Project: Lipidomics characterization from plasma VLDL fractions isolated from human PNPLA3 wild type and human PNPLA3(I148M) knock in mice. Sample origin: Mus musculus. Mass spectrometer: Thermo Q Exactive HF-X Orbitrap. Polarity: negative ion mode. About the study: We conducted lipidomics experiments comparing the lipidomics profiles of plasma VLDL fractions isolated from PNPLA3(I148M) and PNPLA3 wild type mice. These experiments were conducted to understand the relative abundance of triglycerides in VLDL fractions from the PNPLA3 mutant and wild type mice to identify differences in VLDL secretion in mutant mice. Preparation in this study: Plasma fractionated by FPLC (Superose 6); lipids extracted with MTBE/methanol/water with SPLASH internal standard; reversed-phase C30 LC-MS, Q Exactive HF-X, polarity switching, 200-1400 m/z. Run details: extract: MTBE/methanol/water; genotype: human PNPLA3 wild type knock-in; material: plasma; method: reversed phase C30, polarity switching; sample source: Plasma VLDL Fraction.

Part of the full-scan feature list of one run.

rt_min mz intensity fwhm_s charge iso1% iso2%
12.36 564.895 1.5e5 16 - - -
12.36 918.613 1.3e5 9 - - -
12.36 356.144 1.2e5 13 - - -
12.36 314.109 1.2e5 18 - - -
12.36 429.136 1.2e5 17 - - -
12.36 399.150 1.2e5 15 - - -
12.36 488.862 9.7e4 16 - - -
12.36 488.949 9.4e4 14 - - -
12.36 357.153 9.4e4 26 - - -
12.36 421.110 9.1e4 6 - - -
12.36 353.109 8.9e4 6 - - -
12.36 212.988 7.7e4 8 - - -
12.38 287.098 2.9e5 10 - - -
12.38 212.911 2.6e5 7 - - -
12.38 457.167 1.8e5 10 - - -
12.38 264.934 1.7e5 7 - - -
12.38 257.939 1.6e5 14 - - -
12.38 228.906 1.5e5 5 - - -
12.38 779.642 1.3e5 6 - - -
12.38 471.146 1.3e5 8 - - -
12.38 762.603 1.3e5 10 - - -
12.38 250.159 1.1e5 25 - - -
12.38 812.629 9.8e4 16 - - -
12.38 785.649 9.7e4 11 - - -
12.38 225.897 9.0e4 7 - - -
12.38 441.136 8.6e4 3 - - -
12.38 843.595 8.2e4 5 - - -
12.38 328.077 8.2e4 5 - - -
12.38 582.844 8.1e4 14 - - -
12.38 403.093 8.0e4 10 - - -
12.38 330.102 7.1e4 5 - - -
12.38 313.113 7.0e4 4 - - -
12.38 871.536 6.7e4 8 - - -
12.38 362.876 6.2e4 16 - - -
12.39 251.092 2.9e5 19 - - -
12.39 367.135 2.7e5 12 - - -
12.39 342.054 2.5e5 9 - - -
12.39 427.156 2.4e5 10 - - -
12.39 490.859 2.3e5 18 - - -
12.39 300.082 2.3e5 9 - - -
12.39 781.633 2.0e5 13 - - -
12.39 238.008 1.9e5 10 - - -
12.39 508.869 1.9e5 20 - - -
12.39 542.830 1.8e5 7 - - -
12.39 485.162 1.7e5 14 - - -
12.39 400.109 1.6e5 13 - - -
12.39 385.135 1.5e5 9 - - -
12.39 204.970 1.3e5 10 - - -
12.39 301.077 1.3e5 8 - - -
12.39 473.284 1.2e5 6 - - -
12.39 356.119 1.2e5 10 - - -
12.39 481.333 1.1e5 12 - - -
12.39 236.106 1.1e5 20 - - -
12.39 498.971 9.7e4 17 - - -
12.39 381.151 8.8e4 10 - - -
12.39 400.885 8.4e4 9 - - -
12.39 301.115 8.2e4 15 - - -
12.39 518.894 7.8e4 8 - - -
12.39 530.811 7.7e4 10 - - -
12.41 458.956 2.4e5 10 - - -
12.41 480.961 2.2e5 19 - - -
12.41 352.854 2.1e5 3 - - -
12.41 504.876 2.0e5 18 - - -
12.41 590.832 1.8e5 17 - - -
12.41 566.893 1.7e5 18 - - -
12.41 224.863 1.6e5 51 - - -
12.41 539.865 1.4e5 18 - - -
12.41 528.814 1.3e5 18 - - -
12.41 471.943 1.2e5 17 - - -
12.41 358.085 1.1e5 13 - - -
12.41 428.964 1.0e5 15 - - -
12.41 453.136 1.0e5 9 - - -
12.41 620.799 9.3e4 15 - - -
12.41 524.907 9.3e4 17 - - -
12.41 524.820 9.1e4 14 - - -
12.41 356.070 8.6e4 7 - - -
12.42 556.871 2.9e5 17 1 20 -
12.42 548.883 2.1e5 18 - - -
12.42 427.971 1.8e5 16 - - -
12.42 570.825 1.7e5 17 - - -
12.42 735.582 1.6e5 10 - - -
12.42 530.935 1.6e5 16 - - -
12.42 292.090 1.1e5 10 - - -
12.42 278.111 1.1e5 15 - - -
12.42 279.010 6.0e4 7 - - -
12.43 456.898 2.7e5 18 - - -
12.43 466.945 2.7e5 22 - - -
12.43 494.853 2.2e5 18 - - -
12.43 584.841 2.0e5 18 - - -
12.43 534.867 2.0e5 21 - - -
12.43 253.145 1.7e5 21 - - -
12.43 526.817 1.4e5 17 - - -
12.43 346.997 1.1e5 11 - - -
12.43 485.959 9.3e4 20 - - -
12.43 544.853 8.3e4 13 - - -
12.43 844.949 8.2e4 25 - - -
12.43 496.973 7.4e4 14 - - -
12.43 311.169 7.2e4 10 - - -
12.43 618.803 7.2e4 7 - - -
12.43 371.902 6.3e4 10 - - -
